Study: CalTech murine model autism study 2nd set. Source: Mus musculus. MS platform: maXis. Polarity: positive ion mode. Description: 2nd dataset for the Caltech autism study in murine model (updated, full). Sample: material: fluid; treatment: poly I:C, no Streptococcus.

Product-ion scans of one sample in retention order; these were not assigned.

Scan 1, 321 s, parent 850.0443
850.0449:58%; 809.0012:18%; 808.0018:100%; 777.3922:5%; 675.9839:10%
592.0297:5%; 563.9764:8%; 409.4308:5%; 319.9385:5%; 189.9464:5%

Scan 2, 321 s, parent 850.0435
850.0466:61%; 809.0057:20%; 808.0060:100%; 693.9886:10%; 675.9710:16%
563.9623:7%; 543.9612:11%; 451.9710:10%; 245.9338:7%; 180.1129:6%

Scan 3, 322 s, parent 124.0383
124.0373:100%; 113.0190:5%; 109.0287:9%; 102.9666:5%; 84.9573:6%

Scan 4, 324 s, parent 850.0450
850.0464:33%; 808.9926:21%; 808.0028:100%; 807.9133:5%; 675.9758:10%
655.9731:7%; 625.9181:5%; 391.9399:5%; 317.9442:5%; 298.3082:4%

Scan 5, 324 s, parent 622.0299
622.0284:100%; 539.9949:12%; 455.9891:8%; 360.9746:7%; 292.9218:9%
287.9438:7%; 274.0947:6%; 266.9259:7%; 254.9246:9%; 194.0900:6%

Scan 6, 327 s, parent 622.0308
622.0333:100%; 619.3619:10%; 591.8864:8%; 540.0111:11%; 393.9730:14%
349.7968:7%; 329.8452:7%; 269.9338:9%; 245.9355:16%; 225.9287:7%

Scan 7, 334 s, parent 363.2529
363.2509:100%; 353.0820:10%; 334.0267:11%; 294.9760:12%; 290.0900:13%
257.9342:11%; 194.9630:14%; 168.9535:10%; 149.0225:11%; 84.9512:11%

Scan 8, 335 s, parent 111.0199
109.0168:46%; 108.0171:31%; 106.0157:88%; 103.8934:28%; 99.0057:32%
97.0079:83%; 96.0099:69%; 87.9844:35%; 87.0036:100%; 77.9984:37%

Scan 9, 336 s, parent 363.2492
363.2502:100%; 361.3608:10%; 342.8962:11%; 327.0629:10%; 296.0163:14%
274.9416:10%; 242.9844:11%; 228.9573:13%; 190.9528:10%; 149.0201:10%

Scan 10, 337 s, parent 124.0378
124.0391:100%; 116.9680:7%; 114.0196:7%; 113.9631:9%; 84.9617:7%
82.9442:5%

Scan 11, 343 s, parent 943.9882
943.9940:100%; 941.0129:11%; 939.4465:16%; 885.9651:13%; 628.7265:11%
616.9635:11%; 478.9175:15%; 448.5072:11%; 367.1964:12%; 147.0286:11%

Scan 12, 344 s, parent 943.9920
943.9951:100%; 897.9290:9%; 836.6439:20%; 762.7744:10%; 720.6127:9%
516.8851:8%; 453.0630:9%; 364.8940:9%; 213.0788:10%; 86.0972:12%

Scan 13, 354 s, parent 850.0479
850.0464:42%; 808.9993:20%; 807.9995:100%; 790.1251:5%; 675.9757:15%
610.0157:5%; 436.9674:7%; 357.1506:6%; 356.1512:7%; 158.0210:6%

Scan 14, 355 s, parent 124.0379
124.0388:100%; 115.9671:5%

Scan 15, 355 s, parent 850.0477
850.0462:40%; 847.7351:6%; 809.0013:25%; 808.0036:100%; 766.0047:5%
675.9791:12%; 563.9744:8%; 348.9690:10%; 317.9286:5%; 245.9319:9%

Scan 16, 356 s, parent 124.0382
124.0388:100%; 121.0356:14%; 114.9652:8%

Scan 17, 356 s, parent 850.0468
850.0397:41%; 808.9961:18%; 808.0008:100%; 695.9797:7%; 676.9811:6%
578.5769:7%; 565.9884:6%; 563.9664:8%; 340.9244:7%; 121.9529:6%

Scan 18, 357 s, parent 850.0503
850.0464:34%; 809.0083:15%; 807.9984:100%; 807.8989:4%; 695.9858:5%
675.9788:3%; 563.9793:3%; 471.9597:6%; 256.9653:4%; 236.8596:4%

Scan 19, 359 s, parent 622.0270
622.0289:100%; 619.3514:7%; 592.2462:7%; 550.8159:9%; 477.9623:7%
413.9003:11%; 371.9698:8%; 310.9483:8%; 291.9398:8%; 241.9438:7%

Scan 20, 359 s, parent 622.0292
622.0287:100%; 619.3726:9%; 566.0981:6%; 539.9839:17%; 508.9775:7%
409.0255:7%; 311.9326:6%; 284.9312:6%; 248.9163:6%; 188.9576:7%

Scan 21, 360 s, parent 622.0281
622.0272:100%; 619.3792:7%; 540.0029:15%; 419.0741:4%; 400.8259:5%
357.2883:6%; 290.9326:5%; 246.9151:5%; 157.1206:5%; 143.0394:5%

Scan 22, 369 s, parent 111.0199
109.0186:25%; 106.0156:53%; 99.0133:93%; 97.0279:100%; 97.0101:61%
96.0112:59%; 89.0046:29%; 88.0239:26%; 88.0057:28%; 87.0026:91%

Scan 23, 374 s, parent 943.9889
943.9868:100%; 921.1432:12%; 877.0473:13%; 758.0629:15%; 735.6678:17%
668.7620:12%; 630.6119:14%; 470.7067:14%; 467.1844:12%; 353.2960:12%

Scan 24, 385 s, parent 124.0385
124.0384:100%; 84.9564:8%

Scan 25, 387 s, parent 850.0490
850.0432:28%; 809.9976:6%; 809.0438:8%; 809.0016:13%; 808.0040:100%
807.8856:5%; 695.9810:6%; 677.0005:6%; 563.9713:10%; 543.9551:7%

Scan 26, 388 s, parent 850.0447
850.0518:47%; 846.5891:7%; 809.0095:33%; 808.0015:100%; 696.0319:7%
675.9890:23%; 543.9527:10%; 523.9577:7%; 246.9163:8%; 245.9332:11%

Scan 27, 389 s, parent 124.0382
124.0390:100%; 115.9614:6%

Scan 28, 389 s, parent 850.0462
850.0477:44%; 809.0339:12%; 808.9921:15%; 808.9515:6%; 808.0054:100%
675.9832:17%; 583.9579:6%; 451.9536:5%; 339.9416:8%; 299.9293:5%

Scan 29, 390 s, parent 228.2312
228.2322:100%; 211.1243:7%; 196.9282:13%; 180.9443:8%; 136.1148:7%
117.9740:9%; 117.9594:6%; 97.0988:6%; 95.0214:10%; 85.1020:17%

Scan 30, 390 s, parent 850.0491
850.0417:18%; 809.0126:16%; 807.9995:100%; 807.8623:3%; 615.2304:3%
563.9645:6%; 534.7034:3%; 525.1284:4%; 431.9458:4%; 245.9402:3%

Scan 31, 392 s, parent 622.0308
622.0266:100%; 577.1414:9%; 540.0029:13%; 476.0057:16%; 367.2047:12%
349.4131:9%; 331.9503:9%; 330.8903:8%; 244.9371:7%; 212.9087:9%

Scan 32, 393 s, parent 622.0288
622.0292:100%; 620.3684:8%; 619.3719:11%; 563.9006:10%; 540.0102:14%
477.9935:14%; 475.9886:12%; 331.9517:13%; 331.2141:8%; 287.9484:8%

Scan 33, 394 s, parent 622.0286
619.3746:77%; 556.6837:62%; 491.0840:62%; 477.9857:61%; 380.6522:77%
351.9658:48%; 274.9265:70%; 267.9395:100%; 243.9371:77%; 193.9626:52%

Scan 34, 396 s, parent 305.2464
269.2331:83%; 266.8651:77%; 250.0110:89%; 249.1650:91%; 178.9899:100%
166.0950:91%; 162.9671:77%; 153.1000:77%; 139.0730:77%; 117.0811:100%

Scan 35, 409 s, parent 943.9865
943.9932:100%; 942.2878:10%; 902.9280:8%; 812.8632:8%; 743.5623:8%
627.1094:10%; 548.6525:9%; 489.0624:10%; 339.2949:11%; 159.9774:12%

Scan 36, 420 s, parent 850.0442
850.0534:50%; 809.0095:10%; 808.0021:100%; 807.8441:6%; 675.9865:11%
563.9727:6%; 543.9576:6%; 501.0173:6%; 431.9391:6%; 299.9416:5%

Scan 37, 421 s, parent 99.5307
97.0283:100%; 92.9478:31%; 89.0206:49%; 88.0045:54%; 87.0022:51%

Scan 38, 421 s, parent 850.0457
850.0492:60%; 809.0069:25%; 807.9957:100%; 807.9263:7%; 676.0139:9%
675.9725:8%; 655.9717:7%; 468.5007:7%; 319.9308:9%; 254.9752:6%

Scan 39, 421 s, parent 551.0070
539.5172:27%; 536.9947:28%; 532.2835:25%; 531.2681:33%; 527.9971:48%
486.8022:27%; 397.2078:20%; 263.1287:21%; 119.0842:100%; 95.0078:18%

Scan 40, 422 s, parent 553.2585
553.2568:100%; 539.5062:9%; 536.9921:23%; 529.4427:10%; 528.4760:11%
527.9829:13%; 510.9230:8%; 500.1410:8%; 324.9510:8%; 119.0822:8%

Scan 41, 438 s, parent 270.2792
270.2766:100%; 252.1910:6%; 251.1680:4%; 214.0871:5%; 210.9012:4%
141.9735:4%; 132.0239:3%; 119.9953:6%; 80.9469:4%

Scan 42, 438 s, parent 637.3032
637.3029:100%; 611.2377:12%; 581.2388:46%; 525.1745:24%; 469.1137:24%
426.0553:12%; 393.0895:51%; 337.0262:28%; 268.1705:12%; 189.0042:13%

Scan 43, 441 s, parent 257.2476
257.2514:100%; 255.1063:12%; 243.0863:14%; 233.9309:14%; 230.8846:12%
212.0094:10%; 111.1109:10%; 85.0986:9%; 83.0844:12%; 81.0698:12%

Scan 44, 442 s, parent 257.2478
257.2455:100%; 251.9193:7%; 240.2646:7%; 235.0126:7%; 215.9250:7%
198.8719:7%; 187.1729:11%; 168.8625:8%; 156.8901:7%; 103.0751:15%

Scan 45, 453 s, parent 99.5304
98.0073:12%; 97.0100:100%; 96.9673:12%

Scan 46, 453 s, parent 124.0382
124.0395:100%; 115.9632:7%; 84.9579:11%; 74.9379:5%

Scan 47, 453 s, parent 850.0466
850.0469:77%; 809.0093:14%; 808.0046:100%; 807.8956:7%; 675.9919:7%
655.9595:5%; 635.9589:8%; 563.9688:5%; 543.9508:5%; 184.0685:7%

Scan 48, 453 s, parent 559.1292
559.1304:100%; 546.2811:6%; 374.0927:6%; 371.1118:7%; 301.0612:5%
297.0858:6%; 256.0374:7%; 225.0563:5%; 225.0399:6%; 117.9601:5%

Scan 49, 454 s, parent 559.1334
559.1301:100%; 551.0165:4%; 371.0988:8%; 301.0598:7%; 299.0598:6%
286.0030:4%; 232.8784:4%; 227.0443:13%; 226.0607:5%; 225.0592:10%

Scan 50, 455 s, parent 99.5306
98.0078:94%; 97.0103:55%; 88.0241:100%; 87.9992:45%; 79.0176:47%

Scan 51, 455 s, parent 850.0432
850.0522:37%; 809.0098:13%; 807.9992:100%; 750.7202:6%; 675.9804:17%
675.9350:5%; 502.1609:5%; 431.9544:5%; 246.9148:5%; 245.9341:5%

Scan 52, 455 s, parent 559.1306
559.1318:100%; 549.5038:6%; 524.1530:6%; 517.9461:6%; 359.0727:9%
357.0731:8%; 301.0528:6%; 299.0558:6%; 225.0394:7%; 195.0684:6%

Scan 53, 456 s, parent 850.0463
850.0413:27%; 809.0013:9%; 808.0057:100%; 807.8779:5%; 694.0211:7%
676.9810:7%; 675.9775:20%; 451.9454:8%; 245.9355:6%; 133.1020:5%

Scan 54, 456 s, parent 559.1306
559.1317:100%; 487.1009:10%; 405.7813:15%; 375.1231:9%; 358.0633:11%
357.0794:10%; 355.0678:18%; 276.9329:9%; 250.8027:11%; 225.0559:11%

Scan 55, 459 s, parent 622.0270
622.0265:100%; 579.6899:10%; 539.9977:16%; 503.6666:9%; 475.9888:10%
411.9898:8%; 209.0004:9%; 204.1554:14%; 175.1375:17%; 117.0915:19%

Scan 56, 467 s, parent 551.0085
538.0013:38%; 537.4910:89%; 537.0028:100%; 529.4887:80%; 528.7373:40%
528.4955:44%; 527.9945:74%; 471.1777:46%; 200.1159:53%; 115.9653:63%

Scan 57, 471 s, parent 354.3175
354.3213:100%; 332.3075:15%; 331.3064:58%; 329.3912:12%; 329.1909:15%
312.8729:14%; 297.9399:14%; 277.9980:15%; 218.8639:12%; 131.0889:12%

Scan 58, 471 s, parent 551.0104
539.5004:49%; 537.9757:42%; 536.9885:56%; 530.4746:35%; 528.0193:37%
509.7440:38%; 460.6949:34%; 401.0883:36%; 115.9643:100%; 87.0404:39%

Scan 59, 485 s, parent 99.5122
98.0098:79%; 97.0270:42%; 97.0100:100%; 88.0050:38%

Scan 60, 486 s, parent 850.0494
850.0557:31%; 810.0176:5%; 809.0015:19%; 807.9999:100%; 675.9754:13%
563.9697:8%; 522.9876:5%; 471.9532:4%; 339.9459:5%; 244.0861:6%
